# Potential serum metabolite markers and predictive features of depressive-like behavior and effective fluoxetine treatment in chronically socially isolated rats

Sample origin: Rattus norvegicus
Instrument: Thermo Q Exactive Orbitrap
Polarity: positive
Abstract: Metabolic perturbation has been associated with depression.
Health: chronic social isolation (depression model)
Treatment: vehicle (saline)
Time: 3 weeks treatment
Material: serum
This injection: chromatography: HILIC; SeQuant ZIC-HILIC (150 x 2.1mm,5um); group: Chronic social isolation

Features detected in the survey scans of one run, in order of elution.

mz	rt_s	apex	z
104.107	1282	1.7e6	-
72.081	1282	1.5e6	1
141.113	1282	2.5e5	-
115.094	1282	2.6e4	-
130.159	1286	4.8e5	-
355.154	1286	1.5e5	-
135.003	1286	1.2e5	-
101.079	1295	2.3e5	-
80.948	1295	6.8e4	-
83.081	1295	3.4e4	-
83.068	1299	4.7e4	-
105.042	1302	6.9e5	-
107.967	1302	3.9e4	-
83.041	1302	2.4e4	-
144.982	1305	5.6e5	-
82.945	1305	2.4e4	-
64.016	1309	8.6e5	-
74.096	1315	1.7e6	-
123.055	1325	6.9e5	-
90.091	1325	6.7e5	-
189.171	1325	3.4e4	-
174.135	1328	1.3e6	1
118.086	1328	1.2e6	-
132.102	1328	6.3e5	-
90.055	1328	5.6e5	-
139.988	1328	5.2e5	-
102.055	1328	2.7e5	-
82.048	1328	1.9e5	-
157.108	1328	5.2e4	-
270.977	1328	2.2e4	-
130.159	1332	4.7e5	-
141.113	1335	2.4e5	-
215.983	1335	3.3e4	-
166.122	1335	2.4e4	-
84.061	1335	2.2e4	-
139.988	1338	1.3e6	1
184.985	1338	1.0e6	1
199.001	1338	8.7e5	1
181.014	1338	8.2e5	1
226.012	1338	4.7e5	1
131.533	1338	1.0e5	-
182.022	1338	8.4e4	-
143.981	1338	7.3e4	-
111.020	1338	6.6e4	-
140.995	1338	6.4e4	-
188.978	1338	5.7e4	-
202.994	1338	5.2e4	-
156.990	1338	4.9e4	-
98.961	1338	3.3e4	-
143.958	1338	3.2e4	-
157.974	1338	3.0e4	-
132.531	1338	2.7e4	-
125.972	1338	2.5e4	-
255.972	1338	2.4e4	-
230.005	1338	2.2e4	-
184.017	1342	3.9e4	-
166.999	1342	2.6e4	-
142.983	1342	2.4e4	-
142.986	1342	2.3e4	-
142.991	1342	2.3e4	-
320.217	1345	2.9e5	1
134.071	1345	2.4e4	-
118.086	1348	1.1e6	-
64.016	1351	8.3e5	-
84.057	1351	4.2e5	-
130.050	1351	2.1e4	-
130.159	1355	4.8e5	-
83.052	1355	5.7e4	-
152.100	1355	2.3e4	-
251.159	1358	6.9e4	-
209.138	1358	5.2e4	-
388.341	1358	3.8e4	-
81.047	1358	2.8e4	-
74.096	1361	1.7e6	-
114.091	1361	2.9e5	-
185.983	1361	6.3e4	-
199.999	1361	4.3e4	-
140.985	1361	3.7e4	-
83.058	1368	3.6e5	-
180.989	1371	5.2e5	-
141.958	1371	3.9e5	-
128.950	1371	2.0e5	-
137.000	1371	8.9e4	-
97.968	1371	8.5e4	-
172.956	1371	7.6e4	-
129.958	1371	4.8e4	-
110.521	1371	4.6e4	-
197.020	1371	4.5e4	-
287.888	1371	4.1e4	-
197.010	1371	3.1e4	-
139.995	1371	3.0e4	-
301.903	1371	2.8e4	-
152.107	1371	2.6e4	-
139.963	1371	2.6e4	-
150.091	1371	2.3e4	-
127.966	1371	2.2e4	-
138.995	1374	1.4e6	1
101.079	1374	5.8e5	-
180.021	1374	4.9e5	-
110.020	1374	4.8e5	-
